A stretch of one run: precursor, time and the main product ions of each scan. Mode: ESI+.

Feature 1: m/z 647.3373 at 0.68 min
Product m/z,intensity
647.334,100
275.172,18
129.103,8
390.197,8
218.149,8
147.112,7
373.167,6
171.077,5
355.167,5
130.085,4
391.198,4
629.341,4
372.185,4
86.095,4

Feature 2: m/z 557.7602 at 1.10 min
Product m/z,intensity
195.009,100
216.990,94
187.071,51
159.075,32
265.006,27
385.695,27
405.027,16
246.994,16
141.066,16
155.082,16
389.162,14
127.086,14
213.021,13
131.081,11
369.003,11
365.194,10
327.130,9
196.012,9
210.972,9
228.983,9
270.107,9
367.028,8
252.100,8
201.092,7
242.113,7
235.071,7
300.121,7
141.103,7
387.019,7
112.084,7
548.754,7
217.119,6
340.208,6
226.117,6
258.107,6
407.023,6

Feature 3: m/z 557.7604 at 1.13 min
Product m/z,intensity
195.008,100
216.990,83
159.076,56
187.071,48
385.695,24
155.080,24
127.087,22
246.993,20
171.076,19
265.005,19
386.199,16
228.986,16
405.026,16
196.012,16
213.018,16
389.168,15
387.011,14
300.117,12
141.066,12
414.204,11
367.026,11
270.106,9
235.004,9
172.110,8
242.114,7
464.729,7
245.110,7
371.194,7
365.188,7
141.100,6
173.090,6
210.974,6
301.118,6
327.129,6
169.098,6
369.004,6

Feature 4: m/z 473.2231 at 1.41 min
Product m/z,intensity
223.072,100
195.076,82
224.076,15
116.070,13
294.142,11
322.140,9
196.079,8
166.049,6
232.143,6
161.069,5
70.064,4
213.086,4
179.081,3
129.104,3
155.081,2
86.062,2
122.059,2
120.044,2
323.136,2
171.076,2
295.149,2

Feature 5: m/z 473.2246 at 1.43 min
Product m/z,intensity
223.071,100
195.076,72
116.071,17
224.072,16
294.143,10
322.140,8
232.145,7
196.079,6
173.092,6
166.050,4
122.059,4
117.075,4
213.086,3
225.081,3
179.083,3
70.065,3
161.070,2
86.096,2
295.146,2
241.083,2
171.077,2
312.116,2
167.079,2

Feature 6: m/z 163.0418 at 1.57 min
Product m/z,intensity
144.080,100
143.072,55
117.066,24
115.054,24
145.082,10
155.060,9
91.053,7
128.048,6
127.055,5
118.066,4
116.057,4
103.054,4
89.040,3
142.063,2

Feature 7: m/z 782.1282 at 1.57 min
Product m/z,intensity
144.080,100
622.028,18
161.107,16
145.084,12
162.112,2
143.072,2
623.027,2

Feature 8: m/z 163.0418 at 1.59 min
Product m/z,intensity
144.080,100
143.073,46
117.068,26
115.054,25
145.083,12
128.050,10
142.067,10
118.071,9
116.057,9
127.054,8
105.068,6
102.046,5

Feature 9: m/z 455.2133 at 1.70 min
Product m/z,intensity
223.070,100
195.076,92
116.070,14
196.079,11
224.073,9
322.138,9
294.143,8
136.061,6
166.049,5
161.071,4
213.088,3
204.135,3
197.128,2
232.145,2

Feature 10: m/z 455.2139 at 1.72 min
Product m/z,intensity
223.071,100
195.076,89
224.074,11
116.070,11
294.145,8
196.077,7
70.066,4
232.143,4
322.138,4
166.049,4
122.059,4
179.080,3
213.086,3
167.082,3
149.070,3
86.061,2

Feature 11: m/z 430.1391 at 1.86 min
Product m/z,intensity
136.061,100
145.032,20
133.049,17
97.027,17
85.029,12
115.040,9
163.042,9
171.076,8
155.080,7
103.023,6
141.066,6
298.096,6
86.094,6
84.080,4
137.062,4
70.067,4
143.116,4
187.069,4

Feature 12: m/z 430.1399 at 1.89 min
Product m/z,intensity
136.061,100
145.032,38
133.049,15
298.097,12
137.063,11
115.037,11
171.073,7
163.042,6
430.137,6
129.104,5
86.097,4
221.001,4
102.054,4
69.032,4
97.031,4
85.032,3
86.062,3

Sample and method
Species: Acinonyx jubatus
Instrument: maXis
Study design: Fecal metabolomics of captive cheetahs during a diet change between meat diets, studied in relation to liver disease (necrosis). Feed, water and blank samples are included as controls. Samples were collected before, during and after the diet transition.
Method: C18 positive ESI maXis
Time: Day 4
Health: unhealthy
Material: feces
Data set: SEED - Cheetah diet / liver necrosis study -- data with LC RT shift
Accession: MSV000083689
